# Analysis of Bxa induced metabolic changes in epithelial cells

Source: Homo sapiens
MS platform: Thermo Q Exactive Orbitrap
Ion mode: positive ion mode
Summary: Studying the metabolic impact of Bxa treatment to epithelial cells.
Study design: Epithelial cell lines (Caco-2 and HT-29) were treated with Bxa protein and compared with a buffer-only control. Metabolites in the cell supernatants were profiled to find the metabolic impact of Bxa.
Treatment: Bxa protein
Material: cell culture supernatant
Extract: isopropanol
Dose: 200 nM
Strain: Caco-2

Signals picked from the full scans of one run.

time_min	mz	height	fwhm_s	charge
1.03	376.143	2.2e4	4	-
1.03	266.033	1.8e4	7	-
1.04	377.046	4.3e4	7	1
1.04	289.049	2.7e4	7	-
1.07	229.199	4.0e4	49	-
1.08	124.087	6.4e4	43	-
1.08	526.432	1.1e5	69	-
1.08	311.127	4.1e4	9	-
1.10	318.191	2.1e4	51	-
1.10	302.269	1.8e4	34	-
1.11	226.180	5.5e4	37	-
1.11	417.038	4.8e4	10	1
1.11	336.311	3.9e4	5	1
1.12	273.091	2.5e4	4	-
1.12	364.342	2.4e4	5	1
1.12	416.268	2.3e4	5	-
1.12	576.535	2.0e4	2	1
1.14	264.991	2.0e4	2	-
1.14	473.958	4.0e4	6	-
1.14	519.016	3.3e4	6	-
1.15	242.007	2.6e4	5	-
1.15	338.093	1.8e4	5	-
1.16	487.974	8.1e4	4	-
1.16	237.993	6.7e4	5	-
1.16	262.986	2.0e4	6	-
1.17	223.977	1.7e5	5	-
1.17	267.019	1.3e5	5	1
1.17	286.061	8.9e4	6	-
1.17	286.986	3.1e4	5	-
1.17	282.030	1.9e4	5	-
1.18	266.001	6.9e4	6	-
1.18	347.867	2.7e4	4	-
1.18	349.865	2.7e4	4	-
1.18	242.000	1.8e4	6	-
1.19	279.019	3.1e4	7	-
1.19	265.010	6.7e4	5	-
1.19	460.294	2.7e4	7	-
1.22	340.212	1.7e4	37	-
1.23	203.081	1.3e5	14	-
1.23	380.337	3.1e4	14	-
1.23	385.179	2.9e4	6	1
1.23	408.369	2.5e4	11	1
1.24	244.191	5.1e4	45	-
1.24	371.163	3.7e4	10	-
1.26	527.435	3.3e4	63	1
1.27	124.087	6.4e4	3	-
1.27	357.147	3.8e4	8	-
1.28	556.442	4.9e4	65	-
1.28	452.395	4.5e4	12	-
1.29	158.118	3.2e4	63	-
1.29	439.383	2.6e4	62	-
1.29	504.320	2.3e4	4	-
1.29	300.202	2.1e4	65	-
1.29	513.420	2.1e4	53	-
1.30	600.469	4.0e4	61	1
1.30	299.070	3.1e4	6	-
1.30	429.319	2.0e4	4	-
1.30	424.364	7.4e4	14	1
1.30	644.495	2.6e4	64	-
1.31	658.510	3.8e4	62	-
1.31	702.537	2.2e4	62	-
1.31	344.228	1.9e4	64	-
1.31	158.154	2.5e4	15	-
1.31	628.500	2.1e4	60	-
1.32	203.081	1.3e5	6	-
1.32	100.076	7.4e4	56	-
1.32	223.988	7.1e4	55	-
1.32	124.087	6.6e4	5	-
1.33	166.097	3.7e4	54	-
1.33	571.461	2.7e4	65	-
1.34	250.178	3.3e4	7	-
1.34	92.037	3.3e4	68	-
1.34	584.474	2.9e4	64	-
1.34	614.484	5.4e4	66	-
1.34	239.149	3.4e4	64	-
1.35	570.458	8.3e4	66	-
1.35	116.071	4.4e4	65	-
1.36	209.154	2.5e4	46	-
1.36	169.086	2.2e4	18	-
1.36	273.185	1.8e4	3	-
1.36	647.459	1.8e4	8	-
1.37	200.972	3.3e4	51	-
1.37	399.123	2.4e4	2	-
1.37	203.081	1.3e5	2	-
1.37	195.123	3.8e4	63	1
1.39	615.488	2.2e4	61	-
1.41	203.081	1.2e5	2	-
1.42	794.724	1.7e5	4	1
1.42	796.739	1.1e5	4	1
1.42	792.708	9.6e4	4	1
1.42	782.724	8.2e4	4	1
1.42	766.693	7.7e4	4	1
1.42	768.708	5.4e4	4	1
1.42	764.677	2.7e4	4	1
1.42	203.081	1.2e5	2	-
1.42	780.708	1.1e5	4	1
1.42	714.619	4.8e4	4	-
1.42	778.693	4.0e4	4	1
1.42	754.693	3.5e4	4	1
1.42	752.677	3.5e4	3	1
1.42	740.677	2.4e4	4	1
1.42	738.662	2.4e4	3	1
1.42	790.693	2.1e4	4	1
1.44	715.623	2.9e4	3	1
1.44	431.095	1.8e4	2	-
1.45	690.619	1.5e5	4	1
1.45	666.619	3.9e4	3	1
1.45	758.222	1.2e5	3	1
1.45	492.324	2.9e4	3	1
1.45	475.297	2.5e4	3	-
1.45	756.636	1.8e4	3	1
1.46	722.609	1.9e4	3	1
1.47	714.588	2.1e4	4	1
1.47	647.459	9.6e4	4	1
1.47	73.717	6.8e4	4	-
1.47	73.718	4.5e4	4	-
1.47	75.609	4.2e4	4	-
1.47	73.828	3.1e4	4	-
1.47	75.720	3.0e4	4	-
1.47	706.497	2.1e4	3	1
1.47	73.829	2.1e4	4	-
1.47	75.721	2.0e4	4	-
1.48	75.609	6.6e4	4	-
1.48	528.499	4.6e4	4	1
1.48	685.436	2.9e4	4	1
1.48	514.483	2.5e4	4	1
1.48	736.544	2.2e4	4	1
1.48	702.214	1.9e4	3	-
1.49	511.473	5.5e4	3	1
1.49	72.703	5.1e4	1	-
1.49	247.169	3.7e4	2	1
1.49	497.457	3.6e4	4	1
1.49	628.195	2.9e4	2	1
1.50	468.390	8.3e4	4	1
1.50	623.386	4.0e4	4	1
1.50	548.347	1.7e4	2	-
1.51	447.347	2.3e4	4	-
1.51	72.815	6.7e4	6	-
1.51	371.102	2.1e4	3	-
1.51	554.176	2.0e4	3	1
1.52	72.703	1.8e5	5	-
1.52	680.348	3.6e4	5	1
1.53	72.704	1.3e5	5	-
1.53	72.815	6.8e4	5	-
1.53	70.812	3.7e4	5	-
1.53	70.812	2.5e4	5	-
1.53	409.184	2.1e4	4	1
1.53	688.500	3.6e4	4	1
1.53	393.207	3.2e4	4	1
1.54	377.229	5.5e4	3	1
1.54	429.373	5.2e4	4	1
1.54	659.288	1.4e5	6	1
1.54	652.186	2.0e4	4	1
1.54	473.318	1.9e4	4	1
1.54	674.484	1.8e4	4	1
1.54	693.455	1.7e4	3	1
1.55	204.087	2.2e4	3	-
1.55	537.192	1.9e4	4	-
1.55	420.332	1.1e5	4	1
1.55	584.253	4.0e4	4	-
1.55	413.267	3.0e4	4	1
1.55	632.438	2.3e4	3	-
1.55	674.463	2.1e4	3	1
1.56	515.135	1.7e5	4	1
1.56	532.162	9.0e4	4	1
1.56	172.115	5.3e4	6	-
1.56	431.095	2.3e4	3	1
1.56	250.178	2.2e4	5	-
1.56	518.406	2.2e4	4	1
1.56	618.422	2.0e4	4	-
1.57	788.288	9.1e4	4	1
1.57	462.210	4.8e4	4	1
1.57	353.121	3.2e4	4	-
1.57	127.112	3.0e4	6	-
1.57	604.406	2.4e4	4	1
1.57	389.269	1.3e5	4	1
1.57	405.264	2.8e4	5	1
1.57	740.277	2.8e4	4	1
1.57	251.047	2.4e4	4	-
1.58	489.211	1.2e5	3	1
1.58	395.207	6.0e4	7	-
1.58	467.228	5.0e4	4	1
1.58	422.291	2.4e4	4	-
1.58	590.391	1.9e4	5	-
1.58	668.256	1.6e5	4	1
1.58	512.286	1.0e5	4	1
1.58	511.194	4.3e4	3	1
1.59	343.154	9.6e4	3	1
1.59	337.144	5.6e4	4	1
1.59	556.255	5.4e4	4	1
1.59	596.234	3.8e4	3	1
1.59	546.234	3.3e4	4	1
1.59	553.390	2.3e4	3	1
1.59	592.373	1.8e4	2	-
1.59	163.075	1.2e5	4	1
1.59	512.416	6.1e4	4	-
1.59	429.262	4.7e4	3	1
1.59	167.034	4.6e4	5	-
1.59	562.323	4.4e4	4	1
1.59	542.207	4.0e4	4	1
1.59	534.270	3.2e4	3	-
1.59	576.302	2.5e4	4	-
1.59	360.181	2.4e4	4	-
1.59	451.194	1.8e4	4	-
1.60	504.281	1.3e5	4	1
1.60	321.167	1.1e5	4	1
1.60	528.224	4.5e4	3	1
1.60	445.259	3.6e4	3	1
1.60	353.139	2.4e4	4	-
1.60	405.160	1.8e4	4	-
1.61	583.216	3.4e4	3	1
1.61	280.163	3.3e4	5	-
1.61	339.290	2.4e4	5	-
1.61	576.375	2.2e4	5	-
1.61	297.058	1.9e4	4	-
1.61	734.277	1.3e5	3	1
1.61	402.213	7.6e4	4	1
1.61	452.337	4.1e4	5	1
1.61	315.123	2.9e4	4	-
1.61	606.292	1.8e4	3	-
1.62	518.260	7.7e4	4	1
1.62	424.306	5.1e4	5	1
1.62	376.176	3.5e4	4	-
1.62	514.193	3.4e4	4	1
1.62	428.998	3.0e4	3	-
1.62	474.234	2.5e4	5	-
1.62	650.281	2.3e4	3	1
1.62	425.145	2.2e4	4	-
1.62	281.102	2.0e4	6	-
1.62	531.130	5.5e4	3	1
1.62	600.245	2.4e4	3	-
1.62	327.253	1.7e4	9	-
1.63	502.265	1.6e5	6	1
1.63	149.060	6.1e4	4	-
1.63	686.266	4.5e4	4	1
1.63	386.209	4.2e4	6	-
1.63	562.287	3.2e4	4	-
1.63	597.218	2.9e4	3	-
1.63	542.224	2.7e4	3	-
1.63	355.285	2.2e4	4	-
1.64	369.352	1.3e5	4	1
1.64	338.212	5.1e4	3	-
1.64	458.275	5.0e4	4	-
1.64	297.243	4.4e4	8	-
1.64	377.196	3.6e4	3	-
1.64	116.053	3.0e4	7	-
1.64	270.279	2.7e4	3	-
1.64	485.239	2.3e4	4	-
1.64	548.157	2.2e4	3	-
1.64	351.180	4.4e4	3	-
1.64	507.199	3.2e4	3	-
1.64	492.223	3.1e4	3	-
1.65	620.365	9.7e4	3	1
1.65	435.201	7.9e4	3	1
1.65	324.196	6.2e4	3	-
1.65	295.227	4.6e4	8	1
1.65	619.200	1.9e4	6	-
1.65	452.228	9.6e4	3	1
1.65	313.238	6.0e4	5	1
1.65	336.196	5.8e4	4	1
1.65	625.320	5.6e4	3	1
1.65	330.264	3.4e4	5	-
1.65	281.081	2.2e4	4	-
1.65	474.270	2.2e4	8	-
1.65	452.250	2.0e4	10	-
1.65	510.291	1.9e4	9	-
1.66	322.180	9.7e4	4	1
1.66	354.207	9.1e4	3	1
1.66	478.205	8.2e4	4	1
1.66	157.050	4.5e4	3	-
1.66	255.196	4.4e4	4	-
1.66	606.349	4.3e4	3	1
1.66	553.187	3.3e4	5	1
1.66	289.195	2.6e4	4	-
1.66	611.304	2.2e4	2	-
1.66	340.191	1.8e4	3	-
1.66	466.176	1.8e4	3	-
1.66	203.091	7.9e4	4	-
1.66	219.196	7.1e4	3	-
1.66	322.186	5.9e4	7	-
1.66	550.270	5.5e4	3	1
1.66	285.206	4.5e4	6	-
1.66	544.218	3.0e4	3	-
1.66	236.222	2.2e4	3	-
1.66	338.111	2.1e4	3	-
1.66	311.222	2.1e4	9	-
1.66	492.281	2.0e4	11	-
1.67	267.196	4.9e4	7	-
1.67	650.645	3.5e4	3	1
1.67	680.267	3.2e4	4	-
1.67	529.205	2.9e4	3	-
1.67	294.155	2.8e4	4	-
1.67	507.222	2.6e4	4	-
1.67	592.333	2.3e4	3	-
1.67	446.275	2.2e4	7	-
1.67	506.297	2.2e4	8	-
1.67	478.265	2.0e4	7	-
1.68	578.318	1.1e5	4	1
1.68	472.266	8.5e4	3	1
1.68	455.239	8.3e4	3	1
1.68	263.082	7.3e4	3	1
1.68	648.630	4.4e4	3	1
1.68	477.221	2.4e4	4	-
1.68	296.165	2.2e4	3	-
1.68	339.192	2.0e4	3	-
1.68	281.211	1.8e4	7	-
1.68	494.297	1.8e4	10	-
1.68	393.116	7.8e4	3	1
1.68	371.134	6.4e4	3	-
1.68	299.112	4.7e4	2	-
1.68	253.180	4.4e4	8	-
1.68	460.182	4.3e4	3	-
1.68	353.123	4.2e4	3	-
1.68	302.196	3.9e4	8	-
1.68	147.080	3.8e4	3	-
1.68	408.223	3.7e4	9	-
1.68	416.192	2.9e4	3	-
1.68	339.178	2.8e4	3	-
1.68	283.191	2.2e4	9	-
1.68	327.217	2.2e4	6	-
1.68	307.188	2.0e4	6	-
1.68	374.254	1.8e4	9	-
1.69	334.186	1.0e5	8	1
1.69	418.244	6.4e4	6	1
1.69	362.218	6.2e4	9	-
1.69	622.614	3.5e4	3	1
1.69	454.265	3.0e4	7	-
1.69	325.201	2.9e4	11	-
1.69	288.217	2.3e4	4	-
1.69	302.233	2.3e4	7	-
1.69	257.175	2.0e4	7	-
1.69	272.201	2.0e4	3	-
1.69	227.091	1.8e4	4	-
1.69	344.243	1.8e4	7	-
1.69	462.234	1.7e4	8	-
1.69	211.109	5.1e4	3	-
1.69	98.984	3.5e4	3	-
1.69	597.272	3.3e4	3	-
1.69	369.183	2.9e4	3	-
1.69	404.265	2.5e4	9	-
1.69	476.286	2.3e4	9	-
1.69	334.223	2.2e4	5	-
1.69	304.212	2.2e4	4	-
1.69	302.160	2.2e4	7	-
1.69	241.180	2.1e4	6	-
1.69	344.207	2.0e4	8	-
1.69	123.117	2.0e4	10	-
1.69	390.249	1.9e4	9	-
1.70	265.104	9.2e4	3	-
1.70	380.228	6.3e4	6	-
1.70	378.213	4.8e4	11	-
1.70	448.255	4.4e4	9	-
1.70	390.213	4.4e4	8	-
1.70	306.191	4.0e4	4	-
1.70	111.080	3.4e4	10	-
1.70	156.138	3.4e4	3	-
1.70	432.260	2.9e4	9	-
1.70	332.207	2.8e4	16	-
1.70	466.265	2.6e4	6	-
1.70	470.260	2.3e4	7	-
1.70	655.277	2.0e4	4	-
1.70	297.206	1.8e4	7	-
1.70	560.234	6.2e4	3	1
1.70	271.190	4.0e4	4	-
1.70	434.239	3.8e4	9	-
1.70	346.223	3.7e4	8	-
1.70	299.185	2.6e4	5	-
1.70	243.159	2.6e4	6	-
1.70	426.133	2.4e4	3	-
1.70	434.275	2.3e4	7	-
1.70	525.197	1.9e4	2	-
1.70	543.208	1.8e4	4	-
1.70	632.256	1.8e4	3	-
1.71	274.084	8.0e4	3	-
1.71	113.060	5.4e4	10	-
1.71	396.223	4.2e4	7	-
1.71	195.138	3.8e4	6	-
1.71	622.344	3.8e4	4	1
1.71	360.202	3.6e4	8	-
1.71	288.181	3.6e4	6	-
1.71	376.197	3.6e4	8	-
1.71	565.190	3.3e4	5	-
1.71	239.164	3.1e4	8	-
1.71	241.144	3.1e4	7	-
1.71	213.149	3.1e4	5	-
1.71	301.165	2.9e4	5	-
1.71	488.271	2.9e4	4	-
1.71	419.189	2.6e4	4	-
1.71	325.274	2.5e4	3	-
1.71	388.233	2.3e4	7	-
1.71	285.170	2.3e4	10	-
1.71	316.212	2.3e4	7	-
1.71	431.228	2.2e4	4	-
1.71	281.175	2.1e4	8	-
1.71	462.270	2.0e4	9	-
1.71	197.117	1.9e4	15	-
1.71	453.210	1.9e4	7	-
1.71	454.174	1.9e4	2	-
1.71	358.223	1.9e4	9	-
1.71	423.274	1.9e4	7	-
